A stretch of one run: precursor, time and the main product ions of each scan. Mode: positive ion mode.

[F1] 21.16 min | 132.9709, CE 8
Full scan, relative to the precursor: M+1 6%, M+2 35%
132.9717 999
107.0472 809
105.0677 616
116.9933 146
114.9678 90
114.9491 41
107.0797 35

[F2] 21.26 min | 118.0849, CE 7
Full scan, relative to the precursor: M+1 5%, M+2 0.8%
118.0849 999
102.0372 15
101.0266 8

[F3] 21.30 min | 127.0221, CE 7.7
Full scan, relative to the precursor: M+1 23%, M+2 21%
107.0435 999

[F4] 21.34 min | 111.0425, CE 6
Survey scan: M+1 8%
111.0429 999
111.0792 42
110.0575 25

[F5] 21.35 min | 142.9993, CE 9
127.0199 999
102.9342 552
101.0168 484
122.0144 236
119.0589 206

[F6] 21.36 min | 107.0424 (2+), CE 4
108.0657 999
108.0792 983
107.0586 390
108.0546 294
107.0829 182
106.0643 107
107.2453 98
106.0835 98
108.0294 61

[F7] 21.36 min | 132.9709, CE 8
106.0513 999
132.9688 813
107.0583 691
105.0703 282

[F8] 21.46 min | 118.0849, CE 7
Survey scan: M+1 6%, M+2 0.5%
118.0846 999
100.0282 18

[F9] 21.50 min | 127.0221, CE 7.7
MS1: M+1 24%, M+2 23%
127.0220 999
109.0275 945
106.0449 639
100.0280 263
112.0965 245
109.0998 226
113.9581 103

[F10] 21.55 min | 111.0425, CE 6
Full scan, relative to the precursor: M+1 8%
111.0422 999
111.0749 15
111.0187 9

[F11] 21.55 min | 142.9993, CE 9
127.0227 999
101.0162 779
100.9287 483
100.9568 483
142.9962 443
100.0141 367
125.0525 347

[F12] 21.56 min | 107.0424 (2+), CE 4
109.0757 999
109.0977 661

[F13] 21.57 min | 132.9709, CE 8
132.9684 999
115.9745 322
114.9827 307
115.0014 263
113.9654 157

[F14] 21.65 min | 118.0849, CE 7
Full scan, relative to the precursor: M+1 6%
118.0847 999
100.9286 21
101.0151 19
102.0199 6

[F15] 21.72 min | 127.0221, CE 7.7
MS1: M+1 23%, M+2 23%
111.0547 999
127.0224 970
115.9238 226

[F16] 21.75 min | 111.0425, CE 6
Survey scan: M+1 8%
111.0423 999
111.0787 66
110.1025 13
111.2786 10

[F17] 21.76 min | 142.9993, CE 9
111.0434 999
142.9965 599
127.0225 477

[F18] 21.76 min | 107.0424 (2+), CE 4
107.0460 999
109.0489 122
109.1040 15

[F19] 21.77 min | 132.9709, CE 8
119.0320 999
132.9743 956
106.0718 798
131.0831 696
113.9729 569
116.9964 484
114.9828 467
115.0051 380
105.0708 243

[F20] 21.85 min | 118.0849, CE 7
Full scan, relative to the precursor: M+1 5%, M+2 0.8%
118.0848 999

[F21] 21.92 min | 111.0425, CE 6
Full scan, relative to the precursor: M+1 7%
111.0429 999
111.0800 114

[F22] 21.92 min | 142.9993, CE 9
143.0009 999
127.0235 588

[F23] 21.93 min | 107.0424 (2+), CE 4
109.0816 999

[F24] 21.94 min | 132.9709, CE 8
132.9715 999
107.0466 351
130.9775 294
115.0051 156
105.0780 155

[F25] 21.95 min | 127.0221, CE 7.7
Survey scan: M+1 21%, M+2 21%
127.0223 999
111.0513 179
107.0398 100
114.9454 66

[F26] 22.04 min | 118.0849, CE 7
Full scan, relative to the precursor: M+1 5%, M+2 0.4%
118.0845 999
101.0162 13

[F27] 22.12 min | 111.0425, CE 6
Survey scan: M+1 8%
111.0429 999
111.0777 32
110.0697 13

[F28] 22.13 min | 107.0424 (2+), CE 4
109.0744 999
110.0566 310
109.0525 242
109.0998 173

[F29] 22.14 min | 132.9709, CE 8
108.0419 999
113.9597 535
132.9717 352
107.0578 324
116.0458 264
115.9675 191

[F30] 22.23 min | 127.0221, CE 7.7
127.0196 999
110.9754 690
115.0041 216
109.0388 166

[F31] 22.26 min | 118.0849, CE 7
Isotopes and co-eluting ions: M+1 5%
118.0846 999
100.9849 23

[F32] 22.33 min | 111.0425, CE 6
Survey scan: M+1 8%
111.0430 999
111.0792 56
110.0404 12

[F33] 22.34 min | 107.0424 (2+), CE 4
107.0459 999
109.0718 215

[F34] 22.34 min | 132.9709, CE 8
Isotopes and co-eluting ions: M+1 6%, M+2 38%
115.0051 999
105.0682 834
116.0084 425

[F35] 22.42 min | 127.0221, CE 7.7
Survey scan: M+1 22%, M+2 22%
127.0228 999
102.0419 310
109.0307 121
111.0381 97

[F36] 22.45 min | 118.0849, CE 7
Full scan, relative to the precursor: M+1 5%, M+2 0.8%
118.0847 999
101.0162 28

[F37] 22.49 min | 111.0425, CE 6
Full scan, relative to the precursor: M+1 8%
111.0422 999
111.0791 56

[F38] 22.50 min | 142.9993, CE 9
115.9821 999
113.9576 701
115.0612 357
127.0196 314
128.9360 291

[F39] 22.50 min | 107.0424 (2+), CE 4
109.0634 999
109.0845 323
115.0051 61

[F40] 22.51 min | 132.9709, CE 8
107.0471 999
113.0157 608
119.0305 538
116.9931 263

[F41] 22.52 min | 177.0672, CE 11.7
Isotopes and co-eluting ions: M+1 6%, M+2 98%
119.0263 999
101.0162 320
121.0217 187
118.9865 113
114.9823 99
117.9876 97
102.0100 58
142.0438 47

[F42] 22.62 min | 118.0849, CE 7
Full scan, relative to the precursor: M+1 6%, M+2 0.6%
118.0849 999
118.1151 13

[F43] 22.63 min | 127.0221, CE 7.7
127.0204 999
109.1000 488
115.0051 373
109.0440 283
110.0659 246
100.9566 188
110.0294 93

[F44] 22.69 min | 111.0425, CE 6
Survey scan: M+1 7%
111.0422 999
111.0773 24

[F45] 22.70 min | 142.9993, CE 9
127.0229 999
112.9865 809
111.0774 708
107.0445 548
143.0006 122

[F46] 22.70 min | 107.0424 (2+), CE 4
109.1024 999
115.0030 654
109.0739 482
110.0824 271

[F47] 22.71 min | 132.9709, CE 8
100.0311 999
114.9609 675
105.0673 468
116.9963 414
115.0177 378
114.0882 357
115.0313 142

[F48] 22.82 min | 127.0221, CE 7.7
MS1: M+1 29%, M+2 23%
127.0226 999
100.0733 247
111.0400 182

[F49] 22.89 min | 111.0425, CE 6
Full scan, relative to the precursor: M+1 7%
111.0424 999
111.0787 154

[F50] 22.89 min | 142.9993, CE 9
111.0436 999
102.9536 834

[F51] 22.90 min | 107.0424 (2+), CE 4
109.0744 999

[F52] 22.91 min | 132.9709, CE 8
113.9622 999
107.0441 563
117.0741 180

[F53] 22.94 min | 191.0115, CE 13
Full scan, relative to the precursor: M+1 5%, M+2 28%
132.9711 999
133.0431 144
113.9763 141
114.9839 121
173.0556 85
133.9651 70
105.0267 59
133.9257 58
115.9707 57
132.8877 57
131.9892 56
134.0604 55
144.0424 52
109.0744 51
137.0565 50
131.9467 50
116.9253 49
115.0148 47
130.9750 46
100.9393 45
101.9367 43

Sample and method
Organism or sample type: Homo sapiens
Instrument: Agilent 6550 QTOF
Material: follicular fluid
Method: RPLC positive mode
Sample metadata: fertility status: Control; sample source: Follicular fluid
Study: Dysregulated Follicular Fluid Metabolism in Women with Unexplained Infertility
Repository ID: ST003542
